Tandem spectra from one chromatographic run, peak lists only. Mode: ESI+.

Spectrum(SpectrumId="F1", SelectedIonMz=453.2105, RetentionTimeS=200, msms={165.0925: 2, 207.0986: 2, 209.1371: 2, 225.1108: 2, 239.0928: 2, 251.1245: 5, 261.1083: 3, 269.1320: 3, 279.1577: 4, 309.1706: 6, 310.1752: 4, 326.1113: 3, 335.1819: 13, 336.1832: 5, 337.1893: 3, 349.2003: 7, 350.2179: 3, 351.1768: 2, 378.2021: 3, 393.2249: 6, 394.2299: 3, 433.2680: 3, 434.2659: 3, 435.2443: 2, 450.2635: 4, 451.1663: 3, 451.2659: 100, 453.2091: 70})

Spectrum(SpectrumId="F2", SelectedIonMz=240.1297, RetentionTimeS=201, msms={105.0284: 19, 106.0320: 1, 163.0725: 100, 164.0760: 11})

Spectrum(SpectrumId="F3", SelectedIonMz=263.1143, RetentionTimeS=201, msms={155.1037: 2, 261.1088: 100, 263.1126: 37})

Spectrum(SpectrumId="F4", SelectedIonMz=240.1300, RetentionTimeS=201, msms={105.0284: 21, 163.0726: 100, 164.0762: 11, 165.0784: 1})

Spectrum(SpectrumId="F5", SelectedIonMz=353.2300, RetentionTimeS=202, msms={101.0544: 2, 113.0915: 2, 147.1223: 1, 163.0727: 2, 165.0853: 1, 183.0952: 3, 184.0850: 1, 203.1106: 2, 209.0637: 1, 209.1132: 2, 210.1163: 2, 216.1328: 1, 235.0933: 1, 257.1943: 2, 258.1207: 2, 277.1864: 1, 291.1979: 1, 292.1024: 1, 307.1907: 1, 311.0581: 1, 333.1628: 1, 333.2002: 3, 333.8849: 1, 351.1438: 2, 351.1738: 3, 351.2151: 14, 351.2712: 1, 353.2305: 100})

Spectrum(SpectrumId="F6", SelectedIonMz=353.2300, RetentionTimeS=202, msms={114.0690: 2, 125.0933: 2, 127.0717: 2, 137.0906: 2, 167.1041: 3, 175.1091: 2, 180.1148: 2, 181.1253: 3, 201.1683: 2, 213.1633: 2, 225.0750: 2, 225.0970: 2, 231.1005: 2, 232.0955: 3, 233.1567: 2, 234.1196: 4, 235.1366: 3, 254.0683: 2, 258.0938: 2, 265.0072: 3, 287.1458: 2, 289.1744: 2, 333.2045: 2, 334.2062: 2, 342.1591: 2, 346.1454: 2, 351.2178: 19, 353.2303: 100})

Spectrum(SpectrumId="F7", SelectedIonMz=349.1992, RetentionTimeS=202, msms={95.0458: 1, 113.0930: 1, 123.1163: 2, 133.0941: 1, 141.1377: 1, 161.0941: 1, 163.0701: 1, 173.1131: 5, 174.1155: 2, 183.0988: 1, 191.1070: 3, 237.1182: 1, 239.1365: 1, 242.0745: 1, 247.2049: 2, 258.1052: 2, 259.1037: 2, 261.0078: 2, 277.1476: 1, 293.1906: 1, 295.2296: 2, 296.2301: 1, 319.0512: 3, 333.2070: 1, 347.1400: 4, 347.1827: 6, 347.2190: 1, 349.1966: 100})

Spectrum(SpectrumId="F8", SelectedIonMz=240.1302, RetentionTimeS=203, msms={99.0752: 1, 105.0284: 19, 106.0322: 1, 117.0860: 12, 123.0398: 2, 163.0724: 100, 164.0760: 11})

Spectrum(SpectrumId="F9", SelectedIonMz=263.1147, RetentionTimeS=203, msms={261.1089: 100, 263.1147: 27})

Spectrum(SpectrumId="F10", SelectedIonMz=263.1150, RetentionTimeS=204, msms={139.0686: 1, 211.0147: 1, 261.1088: 100, 263.1160: 40})

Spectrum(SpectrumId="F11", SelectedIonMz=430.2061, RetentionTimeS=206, msms={89.0521: 2, 97.0955: 2, 125.0919: 17, 135.0772: 3, 143.1004: 3, 149.0576: 7, 150.0629: 3, 153.0909: 4, 171.0968: 13, 175.1086: 2, 189.1100: 20, 203.0867: 7, 227.1256: 100, 228.1273: 4, 235.1358: 5, 245.1360: 55, 247.1318: 2, 295.1476: 3, 307.1230: 7, 351.1603: 2, 397.1675: 2, 397.2202: 25, 397.2761: 2, 398.2211: 2, 411.2336: 3, 415.2338: 95, 416.2430: 9, 428.2726: 3})

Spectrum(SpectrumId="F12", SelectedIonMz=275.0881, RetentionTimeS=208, msms={85.0589: 4, 93.0645: 4, 101.0527: 4, 107.0803: 10, 117.9938: 4, 123.0732: 4, 131.0460: 4, 142.0836: 5, 147.1119: 4, 151.0161: 4, 179.1405: 5, 181.1103: 6, 197.1475: 4, 199.1177: 5, 221.1153: 4, 228.0827: 4, 228.1363: 4, 229.1874: 4, 231.1662: 9, 239.1668: 4, 253.1218: 7, 260.1271: 4, 263.0808: 4, 264.1496: 6, 265.1405: 5, 267.1423: 5, 272.0455: 4, 275.0878: 100})

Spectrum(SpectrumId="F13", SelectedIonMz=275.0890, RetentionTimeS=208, msms={93.0679: 11, 99.0388: 13, 117.0898: 8, 127.0666: 8, 141.0897: 10, 147.1162: 7, 151.0337: 8, 151.1142: 8, 153.1126: 8, 157.0831: 13, 170.0891: 9, 171.0520: 13, 176.0888: 13, 178.0700: 8, 181.0797: 8, 186.1319: 7, 191.1026: 15, 194.9671: 8, 195.0946: 10, 215.1453: 7, 229.0708: 9, 230.0835: 7, 243.0634: 7, 247.1060: 10, 253.1233: 10, 259.0687: 8, 259.1461: 8, 275.0892: 100})

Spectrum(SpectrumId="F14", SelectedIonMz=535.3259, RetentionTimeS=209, msms={207.1341: 5, 227.1166: 5, 235.1284: 5, 245.1470: 4, 251.1628: 5, 261.1061: 10, 265.1381: 5, 267.1547: 5, 297.1452: 5, 307.1481: 7, 309.1705: 7, 327.1642: 5, 335.1868: 4, 392.2346: 4, 393.2210: 4, 417.2227: 5, 418.2213: 4, 419.2471: 5, 475.2749: 4, 477.2588: 6, 483.3151: 5, 515.2548: 4, 517.3203: 6, 518.2833: 4, 532.2585: 6, 533.3068: 53, 533.4161: 4, 535.3231: 100})

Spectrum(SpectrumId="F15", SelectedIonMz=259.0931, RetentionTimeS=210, msms={226.0834: 1, 259.0930: 100})

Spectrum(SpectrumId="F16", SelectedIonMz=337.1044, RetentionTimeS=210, msms={95.0412: 5, 133.0959: 4, 139.1028: 4, 145.0998: 3, 151.1062: 4, 155.0279: 3, 167.1074: 4, 168.1157: 3, 175.0944: 4, 193.0883: 4, 208.1260: 4, 213.0986: 5, 221.1416: 5, 241.0736: 3, 249.1886: 3, 256.1284: 3, 265.1632: 4, 270.1237: 3, 273.1701: 4, 277.1513: 4, 279.1501: 4, 291.1241: 4, 302.1977: 4, 318.1756: 5, 327.1716: 3, 335.1839: 22, 335.2210: 24, 337.1037: 100})

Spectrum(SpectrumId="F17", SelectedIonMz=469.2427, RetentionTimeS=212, msms={83.0488: 4, 125.0543: 5, 127.0683: 6, 135.1097: 5, 165.0872: 6, 167.0646: 8, 183.0974: 7, 189.0991: 4, 189.1213: 7, 233.1191: 4, 252.1342: 4, 259.0940: 10, 259.1532: 6, 261.1090: 12, 267.1584: 4, 279.1777: 6, 295.1592: 6, 307.1392: 4, 315.1223: 5, 395.2061: 6, 397.1803: 6, 435.2437: 4, 448.4869: 4, 453.3323: 5, 466.2852: 5, 467.2276: 29, 467.2564: 41, 469.2408: 100})

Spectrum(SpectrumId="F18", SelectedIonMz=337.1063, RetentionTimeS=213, msms={84.0454: 3, 95.0825: 3, 99.0384: 4, 119.0802: 3, 123.0392: 3, 133.0925: 4, 141.0874: 3, 151.0738: 3, 164.0467: 4, 165.1262: 5, 175.1134: 3, 175.8719: 4, 179.0685: 3, 215.0348: 3, 215.0685: 3, 253.1556: 3, 263.0912: 3, 275.2041: 3, 277.1146: 3, 307.0657: 3, 311.2314: 3, 315.0597: 4, 315.6581: 3, 317.1703: 5, 319.2233: 4, 335.1787: 17, 335.2151: 13, 337.1050: 100})

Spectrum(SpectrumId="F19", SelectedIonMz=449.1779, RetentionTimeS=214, msms={125.0944: 2, 133.0625: 6, 151.0712: 3, 163.1089: 2, 189.1078: 2, 193.1187: 4, 203.1242: 2, 205.0862: 3, 227.1232: 4, 241.1411: 3, 245.1451: 3, 249.1007: 2, 250.1207: 2, 259.1533: 5, 281.1574: 2, 298.1630: 3, 307.1429: 5, 309.1670: 3, 333.0862: 2, 333.1702: 3, 333.1993: 2, 390.1885: 2, 413.2408: 2, 429.2470: 5, 446.2139: 2, 447.2354: 18, 447.2750: 11, 449.1786: 100})

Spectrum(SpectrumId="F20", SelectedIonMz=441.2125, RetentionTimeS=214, msms={125.0894: 18, 135.0740: 18, 141.0647: 9, 143.0857: 11, 149.0558: 18, 159.1130: 14, 183.0988: 10, 201.1259: 34, 207.1007: 14, 209.1201: 9, 211.0942: 11, 223.1288: 12, 233.1582: 9, 261.1466: 16, 267.1550: 9, 273.1417: 11, 276.1909: 8, 280.1528: 11, 281.1426: 9, 283.1519: 23, 312.1315: 9, 363.2127: 11, 381.1921: 9, 406.3334: 10, 439.1538: 9, 439.2298: 100, 439.3083: 18, 441.2097: 34})

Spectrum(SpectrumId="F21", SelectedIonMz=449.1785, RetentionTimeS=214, msms={95.0793: 1, 121.0988: 1, 125.0912: 2, 133.0600: 3, 167.1024: 1, 171.0985: 1, 185.1166: 1, 189.1097: 1, 191.0995: 1, 193.1198: 1, 203.1225: 2, 227.0894: 1, 227.1248: 5, 241.1420: 4, 245.1425: 1, 249.1419: 1, 259.1571: 3, 260.1580: 1, 333.0900: 4, 371.1083: 1, 393.2235: 1, 411.2382: 2, 429.2523: 7, 430.2554: 1, 447.1881: 1, 447.2372: 7, 447.2748: 6, 449.1773: 100})

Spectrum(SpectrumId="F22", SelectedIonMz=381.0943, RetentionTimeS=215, msms={99.0378: 4, 133.1096: 5, 139.0116: 4, 149.0581: 18, 149.0857: 5, 165.0815: 6, 167.1066: 4, 175.0929: 4, 185.1249: 4, 195.1314: 4, 207.1017: 4, 209.1126: 10, 225.1229: 4, 233.0758: 17, 241.1583: 5, 243.1138: 4, 280.0843: 4, 287.1638: 5, 303.1618: 4, 311.1167: 4, 321.1251: 5, 343.2273: 5, 345.2411: 5, 349.2369: 6, 361.1944: 5, 361.2792: 4, 379.2091: 25, 381.0943: 100})

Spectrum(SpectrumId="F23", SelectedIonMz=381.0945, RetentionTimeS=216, msms={127.0992: 12, 133.0804: 10, 139.0753: 11, 147.0668: 7, 165.0886: 12, 171.1076: 10, 187.1126: 12, 188.1058: 8, 191.1034: 10, 201.1750: 9, 209.1530: 7, 227.1532: 9, 233.0748: 25, 238.1033: 7, 266.0924: 10, 274.2209: 8, 287.1913: 8, 295.0613: 9, 309.7254: 9, 351.1262: 7, 351.2151: 8, 355.1326: 7, 361.2032: 16, 362.1886: 8, 363.2400: 11, 379.2103: 61, 379.2468: 27, 381.0944: 100})

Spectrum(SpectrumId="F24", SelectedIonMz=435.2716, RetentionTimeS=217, msms={119.0831: 1, 123.0365: 1, 123.1090: 1, 131.0492: 1, 134.1019: 1, 149.0935: 1, 154.9963: 1, 166.0515: 1, 199.0962: 1, 205.1282: 1, 227.1313: 1, 228.1286: 1, 240.2271: 1, 255.1066: 1, 292.1671: 1, 299.1677: 1, 319.1851: 2, 327.6871: 2, 332.6912: 1, 333.0687: 1, 365.2901: 1, 376.2166: 1, 397.2439: 1, 399.2369: 3, 417.2692: 2, 433.2141: 9, 433.2563: 23, 435.2729: 100})

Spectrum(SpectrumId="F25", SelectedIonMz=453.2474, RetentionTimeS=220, msms={104.0959: 5, 111.0778: 8, 163.1103: 6, 173.0916: 5, 213.1127: 6, 227.1267: 5, 237.1089: 5, 247.0277: 5, 254.0723: 6, 257.1865: 6, 277.1377: 5, 281.1328: 6, 284.1189: 5, 293.1256: 5, 294.1399: 5, 297.1880: 5, 317.2120: 5, 335.1741: 5, 374.2524: 5, 393.1390: 8, 417.2650: 6, 433.2994: 5, 435.2780: 13, 436.2812: 7, 450.2730: 5, 451.1765: 9, 451.2683: 62, 453.2467: 100})

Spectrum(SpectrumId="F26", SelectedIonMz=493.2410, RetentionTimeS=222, msms={125.0534: 1, 151.1061: 2, 161.0938: 2, 177.0959: 1, 195.1040: 2, 209.0793: 1, 211.0831: 2, 223.1339: 2, 231.1441: 2, 233.1134: 2, 237.1071: 2, 245.1398: 2, 259.1425: 1, 275.1365: 2, 275.1700: 2, 291.1336: 2, 295.1882: 2, 303.1489: 2, 319.1613: 2, 329.1404: 2, 335.1888: 1, 363.0611: 2, 376.2017: 2, 477.2986: 1, 490.2911: 3, 491.2654: 10, 491.2961: 9, 493.2406: 100})

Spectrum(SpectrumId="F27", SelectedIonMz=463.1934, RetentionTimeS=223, msms={109.0956: 1, 141.0867: 2, 149.0532: 2, 150.0575: 1, 153.1232: 2, 157.0943: 1, 163.1082: 2, 187.1088: 1, 198.1156: 1, 207.1395: 2, 223.1009: 1, 225.1102: 2, 227.1320: 1, 233.0797: 3, 237.1167: 2, 267.1609: 1, 269.1455: 2, 275.1561: 2, 291.1644: 2, 347.1044: 4, 425.2592: 2, 427.2532: 1, 443.2527: 2, 449.2134: 1, 460.2825: 2, 461.2431: 7, 461.2875: 7, 463.1938: 100})

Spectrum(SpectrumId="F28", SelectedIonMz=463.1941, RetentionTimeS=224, msms={89.0592: 1, 145.0982: 1, 149.0579: 1, 217.1160: 1, 229.1228: 1, 233.0803: 2, 249.1467: 1, 255.1582: 1, 271.1638: 1, 315.1222: 1, 327.1826: 1, 345.2437: 1, 347.1107: 8, 348.1124: 1, 365.1606: 1, 376.1393: 1, 402.2145: 1, 403.1753: 1, 414.2337: 1, 425.2560: 1, 427.2859: 1, 444.3254: 1, 445.2966: 1, 461.1898: 1, 461.2564: 3, 461.2921: 4, 461.3539: 1, 463.1937: 100})

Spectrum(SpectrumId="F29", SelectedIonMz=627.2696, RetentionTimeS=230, msms={165.0919: 7, 213.1107: 14, 227.1302: 17, 245.0701: 11, 245.1342: 6, 335.2183: 6, 381.1843: 7, 381.2287: 6, 385.1949: 9, 397.2266: 8, 409.2164: 9, 425.2090: 7, 437.2108: 8, 439.1646: 19, 449.2143: 6, 457.1666: 19, 579.2890: 7, 593.2910: 9, 607.3356: 8, 611.3087: 13, 624.0359: 36, 624.3455: 11, 624.3824: 10, 625.0255: 8, 625.0654: 6, 625.2606: 27, 625.3177: 37, 627.2654: 100})

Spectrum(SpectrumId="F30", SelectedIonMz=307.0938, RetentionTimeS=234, msms={123.1176: 3, 129.0645: 3, 135.0835: 3, 135.1123: 7, 161.0637: 4, 193.1154: 3, 197.0085: 3, 207.1346: 4, 211.1143: 4, 213.1623: 3, 217.0703: 4, 221.1091: 6, 227.0590: 7, 227.1303: 3, 229.1884: 3, 245.0694: 10, 245.1415: 5, 251.0719: 3, 260.1928: 3, 261.1261: 4, 263.0790: 17, 264.0778: 5, 271.1850: 3, 289.1631: 3, 305.1616: 7, 305.2269: 3, 305.2863: 4, 307.0938: 100})

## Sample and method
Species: Homo sapiens
Instrument: maXis
Study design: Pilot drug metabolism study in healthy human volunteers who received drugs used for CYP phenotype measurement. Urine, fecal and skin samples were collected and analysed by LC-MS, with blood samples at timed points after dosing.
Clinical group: healthy
Material: skin
Study: DrugMetabolism
